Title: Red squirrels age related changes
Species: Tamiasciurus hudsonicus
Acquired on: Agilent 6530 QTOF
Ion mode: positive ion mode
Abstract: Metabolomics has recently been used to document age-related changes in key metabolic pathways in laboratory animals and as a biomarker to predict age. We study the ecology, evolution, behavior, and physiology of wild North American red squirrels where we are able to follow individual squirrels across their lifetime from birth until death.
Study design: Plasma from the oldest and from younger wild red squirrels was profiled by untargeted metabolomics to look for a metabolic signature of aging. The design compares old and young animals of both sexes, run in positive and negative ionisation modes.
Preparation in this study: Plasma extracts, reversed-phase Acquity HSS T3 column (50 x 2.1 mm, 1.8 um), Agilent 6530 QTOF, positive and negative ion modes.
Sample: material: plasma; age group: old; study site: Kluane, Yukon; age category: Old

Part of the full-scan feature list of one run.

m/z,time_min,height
125.986,0.50,7.8e4
84.960,0.50,2.7e4
110.009,0.51,5.6e5
151.035,0.51,2.4e5
223.989,0.52,2.3e4
147.113,0.52,4.8e4
133.097,0.52,2.9e4
226.951,0.56,4.3e5
90.977,0.56,1.7e5
158.963,0.56,1.2e5
430.914,0.56,9.6e4
362.926,0.56,7.8e4
498.901,0.56,5.8e4
702.862,0.56,5.3e4
566.888,0.56,4.9e4
770.850,0.56,4.3e4
838.837,0.56,4.0e4
634.875,0.56,4.0e4
242.925,0.56,3.9e4
294.939,0.56,2.5e4
906.823,0.56,2.5e4
216.922,0.57,1.1e5
206.893,0.58,2.6e4
280.091,0.60,8.2e4
296.065,0.60,3.0e4
80.948,0.62,6.1e4
118.066,0.64,5.2e5
61.023,0.65,3.4e5
193.132,0.65,1.9e5
151.122,0.65,1.6e5
76.057,0.65,4.1e4
136.026,0.65,3.8e4
121.051,0.65,3.5e4
249.132,0.66,3.4e4
289.184,0.68,3.3e4
119.014,0.72,4.5e4
95.009,0.72,2.2e4
159.008,0.73,2.1e5
236.996,0.74,8.9e4
451.006,0.74,2.8e4
429.024,0.74,2.5e4
147.075,0.74,2.3e4
249.154,0.74,2.2e4
215.013,0.76,3.8e5
162.110,0.76,2.1e4
135.003,0.83,3.9e4
148.096,0.85,3.2e4
130.050,0.88,9.3e4
140.067,0.88,3.1e4
118.086,0.89,7.2e5
72.081,0.89,5.2e5
204.122,0.92,3.2e4
130.086,0.96,1.3e6
84.081,0.96,1.0e5
152.066,0.96,5.7e4
204.063,0.96,3.1e4
305.208,0.98,2.2e4
160.097,0.99,4.4e4
150.059,1.00,6.6e5
133.032,1.00,1.0e5
104.054,1.00,5.5e4
159.014,1.02,1.5e5
291.229,1.02,1.1e5
119.017,1.02,2.9e4
146.118,1.03,1.7e6
318.118,1.03,3.1e4
215.017,1.05,1.8e5
129.018,1.05,2.1e4
125.021,1.07,3.8e4
137.046,1.11,4.4e5
159.028,1.11,6.0e4
123.056,1.11,3.3e4
404.176,1.12,6.6e4
295.067,1.12,2.4e4
130.053,1.22,6.3e4
129.053,1.23,1.4e5
153.040,1.29,9.4e4
160.097,1.29,2.9e4
125.020,1.30,2.4e4
182.080,1.34,1.4e6
165.054,1.34,2.2e5
136.075,1.34,1.0e5
204.062,1.34,2.7e4
127.036,1.37,2.4e4
307.079,1.39,2.5e4
559.152,1.52,1.5e5
340.197,1.52,2.8e4
132.102,1.53,3.4e6
86.097,1.53,1.6e6
291.070,1.53,8.2e4
154.084,1.53,3.3e4
560.154,1.60,3.5e4
131.075,1.72,1.0e5
296.197,1.76,3.4e4
186.112,1.80,2.6e4
445.184,1.81,1.1e5
160.076,1.81,7.3e4
177.102,1.81,5.2e4
231.084,1.82,2.5e4
268.104,1.82,3.6e4
153.065,1.83,8.5e4
144.066,1.86,2.2e4
137.046,1.87,1.5e6
269.089,1.87,7.0e5
537.170,1.87,4.8e5
284.099,1.87,7.4e4
152.057,1.87,3.2e4
162.058,1.92,1.6e5
144.066,2.22,3.8e4
209.092,2.24,2.4e5
192.066,2.24,6.5e4
173.078,2.32,3.1e4
188.033,2.53,4.2e4
131.016,2.56,2.3e4
166.052,2.58,3.9e6
120.048,2.58,8.0e5
146.083,2.58,3.7e4
149.025,2.58,3.1e4
207.088,2.98,2.3e4
180.063,3.04,3.7e4
307.667,3.07,2.2e4
202.144,3.08,4.0e4
382.180,3.15,3.2e4
166.084,3.32,2.9e4
220.118,3.38,1.2e5
242.100,3.38,8.8e4
461.211,3.39,2.2e4
157.083,3.53,4.3e4
169.047,3.53,2.2e4
146.117,3.55,4.2e4
311.160,3.59,2.3e4
205.097,3.68,3.2e6
188.071,3.68,1.4e6
189.070,3.68,5.8e5
409.188,3.68,1.3e5
207.219,3.68,6.9e4
227.079,3.68,5.8e4
159.091,3.68,2.1e4
139.073,3.84,1.2e5
215.096,3.84,2.2e4
157.084,3.89,6.2e4
196.097,3.92,1.7e5
220.119,3.96,2.8e5
309.059,4.10,2.7e5
304.104,4.10,3.6e4
247.144,4.20,4.9e4
187.094,4.23,6.3e4
418.198,4.40,2.9e4
211.058,4.43,2.6e4
157.084,4.47,2.2e4
147.057,4.48,6.8e4
245.046,4.56,2.9e4
114.092,4.58,4.0e5
136.074,4.58,2.2e5
227.176,4.58,9.9e4
249.158,4.59,6.3e4
202.048,4.93,3.2e5
180.066,4.93,3.1e5
105.034,4.93,8.6e4
275.139,5.14,2.2e4
125.986,5.29,2.8e4
121.051,5.46,1.3e6
139.062,5.46,1.2e6
194.085,5.76,3.0e4
216.066,5.77,2.1e4
160.134,6.49,7.8e4
114.128,6.49,2.1e4
251.103,6.60,5.9e4
197.116,6.79,1.4e5
446.230,6.83,2.2e4
216.064,7.02,2.8e4
196.095,7.34,2.5e4
174.113,7.34,2.2e4
241.105,7.67,2.8e4
208.097,7.87,2.6e4
230.079,7.87,2.5e4
517.766,8.04,2.7e4
247.108,8.10,3.3e4
283.116,8.33,2.8e4
197.079,8.45,4.2e4
610.799,8.55,2.1e4
329.139,8.65,6.6e5
715.274,8.65,4.6e5
283.134,8.65,3.5e5
311.129,8.65,3.0e5
369.132,8.65,2.1e5
285.149,8.65,1.8e5
267.139,8.65,1.1e5
712.264,8.65,4.5e4
239.143,8.65,4.0e4
265.122,8.65,2.6e4
364.176,8.66,1.0e5
343.155,8.66,5.1e4
269.137,8.73,1.7e5
247.155,8.74,2.8e4
331.155,9.07,7.2e4
303.160,9.07,5.0e4
371.148,9.07,3.2e4
209.079,9.66,4.3e4
795.871,9.68,2.2e4
745.348,9.73,5.5e4
185.115,10.24,1.3e5
163.133,10.24,4.2e4
220.137,10.28,2.2e4
229.142,10.39,2.9e4
229.141,10.53,2.6e4
190.087,10.60,9.8e4
169.123,10.64,2.4e4
227.126,10.65,6.3e4
497.143,10.71,7.5e4
299.129,10.71,5.2e4
492.187,10.71,2.2e4
186.149,10.76,2.2e4
211.095,10.95,2.2e5
171.102,10.95,8.8e4
185.117,10.95,2.2e4
223.095,11.14,2.7e4
169.123,11.23,3.3e4
227.126,11.24,5.8e4
374.255,11.66,1.9e5
791.339,11.67,4.4e4
334.206,11.75,2.1e4
267.121,12.03,3.6e4
188.165,12.45,5.3e4
401.195,12.82,2.3e4
253.142,13.59,4.9e4
209.115,13.75,3.1e4
225.111,13.92,7.5e4
185.118,13.92,2.9e4
363.218,14.03,2.1e5
385.200,14.03,6.2e4
248.169,14.37,5.9e4
125.987,14.63,6.9e4
253.142,14.66,5.3e4
84.960,14.76,2.4e4
141.959,14.80,3.9e4
213.147,14.81,3.0e4
192.139,14.84,4.6e4
500.261,15.18,2.6e4
514.223,15.21,8.6e4
135.115,15.21,4.0e4
213.148,15.22,2.5e6
253.141,15.22,2.4e6
231.159,15.22,4.4e5
365.208,15.22,3.3e5
250.133,15.22,3.0e5
248.185,15.22,1.9e5
483.292,15.22,1.8e5
505.275,15.22,1.5e5
729.410,15.22,1.2e5
195.137,15.22,1.1e5
515.230,15.22,1.1e5
461.310,15.22,7.5e4
153.126,15.22,7.0e4
485.276,15.22,3.6e4
129.053,15.22,3.0e4
499.258,15.25,9.8e4
331.083,15.25,2.8e4
155.570,15.27,9.3e4
135.057,15.27,4.1e4
315.112,15.28,4.0e4
362.254,15.33,6.6e4
158.154,15.43,2.3e4
179.107,15.71,4.9e4
274.184,15.93,5.3e4
266.173,16.00,4.0e4
244.192,16.00,2.5e4
209.116,16.05,2.3e4
223.169,16.18,2.4e4
281.173,16.19,1.3e5
282.205,16.30,3.2e4
228.196,16.30,3.0e4
384.276,16.43,2.2e4
141.959,16.58,4.1e4
404.205,16.63,7.6e4
795.336,16.63,4.1e4
409.161,16.64,2.2e5
387.179,16.64,1.7e5
323.183,16.70,1.1e5
301.202,16.70,2.3e4
194.118,16.78,3.1e4
279.158,16.88,4.6e4
367.174,17.00,4.9e4
267.158,17.09,1.2e6
227.165,17.09,2.8e5
245.175,17.09,1.6e5
511.325,17.09,6.3e4
329.128,17.09,5.2e4
162.579,17.09,4.8e4
142.065,17.09,2.8e4
264.149,17.09,2.6e4
269.207,17.11,2.1e4
287.222,17.12,3.1e4
309.205,17.13,4.7e4
274.275,17.18,6.3e4
325.200,17.24,2.0e5
249.186,17.24,4.8e4
285.207,17.24,4.3e4
276.200,17.25,2.8e4
309.169,17.27,4.6e4
300.200,17.46,1.4e5
230.249,17.48,2.8e4
333.169,17.48,2.7e4
195.102,17.54,2.5e5
167.070,17.54,2.9e4
290.269,17.60,2.1e4
386.291,17.61,1.2e5
311.220,17.64,3.3e5
271.227,17.64,1.7e5
253.217,17.64,9.9e4
390.286,17.64,5.2e4
289.237,17.64,3.3e4
235.205,17.64,2.3e4
327.187,17.64,2.1e4
223.132,17.92,2.1e4
291.158,17.96,2.3e4
824.323,18.01,2.2e4
815.335,18.02,3.9e5
815.086,18.02,3.7e5
814.837,18.02,2.0e5
820.830,18.02,6.2e4
820.581,18.02,5.6e4
824.822,18.02,4.2e4
824.572,18.02,3.9e4
529.314,18.02,3.4e4
820.331,18.02,2.9e4
828.563,18.02,2.2e4
239.162,18.14,3.0e4
309.204,18.17,5.5e4
337.106,18.33,3.7e4
616.178,18.39,7.3e5
684.165,18.39,5.1e4
674.136,18.39,2.2e4
614.181,18.40,4.1e4
309.205,18.45,4.2e4
462.267,18.52,2.6e4
498.290,18.53,1.1e5
538.281,18.53,6.2e4
480.279,18.54,5.6e4
554.247,18.54,2.6e4
437.195,18.59,1.4e5
415.213,18.59,1.3e5
432.239,18.59,5.9e4
851.398,18.59,2.3e4
302.216,18.59,1.0e5
716.420,18.59,3.5e4
404.302,18.59,3.3e4
337.200,18.60,5.0e4
271.108,18.65,4.3e4
199.170,18.69,2.6e4
552.258,18.71,2.2e4
125.987,18.92,8.1e4
323.220,19.00,3.6e4
580.371,19.00,9.3e4
249.183,19.02,1.3e5
191.180,19.02,6.7e4
209.190,19.02,5.0e4
135.117,19.02,3.4e4
153.128,19.02,2.7e4
223.206,19.03,4.0e4
265.178,19.10,2.6e4
84.960,19.15,3.1e4
353.231,19.27,4.0e4
249.184,19.28,1.1e5
191.180,19.28,6.0e4
209.190,19.28,4.3e4
223.206,19.28,3.2e4
135.117,19.28,2.7e4
153.128,19.28,2.4e4
325.236,19.40,3.7e4
418.318,19.44,3.5e5
411.179,19.47,2.4e4
303.157,19.63,4.6e4
503.335,19.68,4.2e4
445.332,19.69,6.7e4
335.220,19.72,3.0e5
313.238,19.72,3.9e4
295.227,19.72,3.2e4
277.215,19.72,2.1e4
513.320,19.77,3.2e4
435.200,19.80,2.7e4
337.235,19.85,2.4e4
261.147,19.86,4.1e4
481.354,20.03,5.0e5
503.335,20.03,1.8e5
983.679,20.03,1.5e5
565.305,20.03,2.1e4
519.260,20.07,2.4e4
261.147,20.11,4.8e4
239.165,20.11,2.9e4
432.333,20.20,2.2e4
281.173,20.20,2.8e4
263.162,20.25,3.2e5
241.180,20.25,1.0e5
335.220,20.25,4.7e4
181.159,20.25,2.3e4
337.236,20.40,6.0e5
279.232,20.40,8.1e4
315.253,20.40,7.5e4
297.243,20.40,7.2e4
